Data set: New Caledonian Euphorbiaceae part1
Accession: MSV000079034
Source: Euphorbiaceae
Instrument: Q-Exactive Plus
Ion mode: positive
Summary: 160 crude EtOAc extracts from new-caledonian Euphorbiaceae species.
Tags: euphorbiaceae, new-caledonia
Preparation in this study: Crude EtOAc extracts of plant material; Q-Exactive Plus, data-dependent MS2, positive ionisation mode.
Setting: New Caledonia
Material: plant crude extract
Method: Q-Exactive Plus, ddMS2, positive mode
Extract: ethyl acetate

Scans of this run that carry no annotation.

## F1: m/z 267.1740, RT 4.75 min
69.0704 (2.4%)
95.0858 (2.4%)
145.1010 (2.6%)
155.0854 (2.3%)
157.1010 (2.5%)
169.1010 (8.5%)
170.1088 (2.9%)
183.1166 (18.3%)
185.0959 (12.7%)
193.1007 (2.7%)
197.0959 (13.9%)
197.1322 (13.5%)
207.1165 (5.1%)
211.1115 (14.1%)
211.1462 (3.2%)
223.1476 (3.4%)
225.1272 (5.6%)
239.1434 (3.0%)
239.1791 (13.5%)
249.1633 (7.3%)
252.1502 (3.3%)
267.1740 (100.0%)

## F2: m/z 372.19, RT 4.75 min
87.8677 (2.0%)
95.0130 (2.8%)
102.0694 (2.7%)
155.0993 (2.9%)
157.1015 (3.4%)
231.1013 (2.5%)
263.1276 (2.8%)
324.8233 (2.6%)
327.1926 (100.0%)
328.1959 (51.5%)
329.1991 (5.2%)
372.1858 (84.0%)

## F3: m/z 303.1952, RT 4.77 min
81.0703 (52.8%)
93.0702 (39.6%)
95.0858 (52.0%)
105.0700 (33.8%)
107.0857 (52.9%)
109.0650 (21.0%)
109.1013 (47.9%)
111.0443 (18.2%)
119.0856 (62.7%)
121.1012 (100.0%)
133.1010 (48.0%)
135.1167 (23.4%)
137.0595 (45.8%)
145.1008 (17.2%)
147.1164 (30.6%)
149.1324 (28.2%)
155.0701 (40.8%)
157.1012 (17.2%)
175.1479 (16.4%)
189.1635 (93.3%)
203.1066 (15.8%)
239.1784 (22.4%)

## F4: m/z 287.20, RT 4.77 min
81.0703 (41.5%)
93.0702 (85.5%)
95.0858 (74.7%)
105.0700 (55.9%)
106.0736 (32.6%)
107.0857 (88.8%)
109.1013 (51.5%)
119.0856 (37.3%)
121.1012 (100.0%)
125.0598 (22.6%)
133.1010 (21.9%)
135.1167 (60.8%)
139.0752 (73.4%)
145.1011 (27.5%)
149.1322 (27.7%)
153.0905 (47.7%)
191.1065 (21.9%)
205.1219 (30.9%)
217.1219 (29.3%)
231.1373 (28.5%)
268.1776 (25.1%)
287.1992 (29.6%)

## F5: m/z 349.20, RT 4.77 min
95.0858 (15.1%)
105.0701 (100.0%)
106.0733 (11.3%)
107.0855 (12.3%)
109.1013 (12.4%)
119.0855 (20.8%)
121.1013 (24.6%)
133.1013 (10.9%)
135.1162 (10.9%)
139.0753 (19.4%)
149.1319 (7.7%)
153.0911 (15.6%)
155.0696 (8.5%)
167.1065 (7.0%)
189.1637 (9.3%)
191.1069 (12.3%)
193.1220 (23.4%)
205.1223 (20.3%)
217.1217 (15.2%)
229.1222 (9.1%)
285.1845 (26.7%)
287.2001 (33.8%)

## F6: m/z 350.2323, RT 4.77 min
81.0704 (10.6%)
93.0702 (14.9%)
95.0859 (23.0%)
105.0702 (30.5%)
106.0737 (17.2%)
107.0856 (38.7%)
109.1013 (29.1%)
119.0856 (4.9%)
121.1012 (69.3%)
135.1169 (29.9%)
139.0751 (59.1%)
149.1324 (12.3%)
153.0909 (34.0%)
155.0704 (5.6%)
191.1064 (33.9%)
193.1223 (8.8%)
205.1220 (70.5%)
217.1218 (32.6%)
231.1380 (17.5%)
287.2002 (100.0%)
288.2032 (13.5%)
315.1953 (14.6%)

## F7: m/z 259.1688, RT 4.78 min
69.0704 (25.4%)
107.0857 (16.6%)
117.0701 (20.5%)
121.1013 (13.5%)
131.0854 (26.2%)
135.1167 (15.7%)
143.0852 (18.9%)
145.1010 (35.7%)
157.1010 (36.7%)
159.1167 (28.8%)
171.1165 (34.1%)
173.1323 (21.8%)
175.0751 (16.3%)
177.0909 (23.1%)
189.0908 (49.4%)
203.1064 (70.1%)
213.1635 (100.0%)
214.1672 (17.8%)
215.1793 (16.8%)
217.1218 (36.9%)
241.1584 (28.3%)
259.1688 (95.4%)

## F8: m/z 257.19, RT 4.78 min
95.0859 (17.7%)
119.0857 (14.6%)
131.0853 (19.9%)
143.0853 (15.1%)
145.1010 (30.6%)
155.0852 (22.5%)
157.1010 (31.7%)
159.1167 (26.8%)
169.1008 (33.1%)
171.1165 (22.7%)
173.1324 (21.1%)
183.1166 (42.9%)
187.1117 (19.8%)
197.1323 (43.5%)
199.1479 (17.9%)
201.1272 (17.8%)
211.1478 (23.6%)
213.1635 (79.0%)
227.1790 (22.9%)
229.1949 (29.3%)
239.1790 (72.0%)
257.1897 (100.0%)

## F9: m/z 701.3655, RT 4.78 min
309.1820 (100.0%)
310.1856 (12.0%)
327.1919 (3.4%)
353.1716 (14.5%)
371.1818 (12.5%)

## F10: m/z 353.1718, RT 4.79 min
309.1832 (100.0%)
310.1858 (15.3%)
353.1733 (72.6%)

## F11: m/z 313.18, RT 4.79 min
63.9454 (8.2%)
81.0342 (7.2%)
95.0499 (7.3%)
95.0861 (8.4%)
105.0705 (10.6%)
135.0807 (19.1%)
163.1121 (8.9%)
169.1011 (8.4%)
177.0549 (15.2%)
183.1175 (11.5%)
197.1328 (6.4%)
211.1119 (7.2%)
225.1286 (7.9%)
239.1797 (17.7%)
249.1644 (6.5%)
258.0341 (6.4%)
267.1750 (100.0%)
268.1784 (13.2%)
269.1909 (13.1%)
285.1853 (21.9%)
295.1703 (11.7%)
313.1805 (19.1%)

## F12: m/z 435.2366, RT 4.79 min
63.9592 (28.1%)
63.9627 (5.3%)
114.0922 (2.3%)
120.8652 (2.1%)
121.1006 (2.0%)
292.9397 (2.0%)
329.1732 (8.2%)
345.2034 (2.5%)
356.8666 (2.4%)
391.2466 (80.5%)
392.2500 (13.3%)
435.2361 (100.0%)
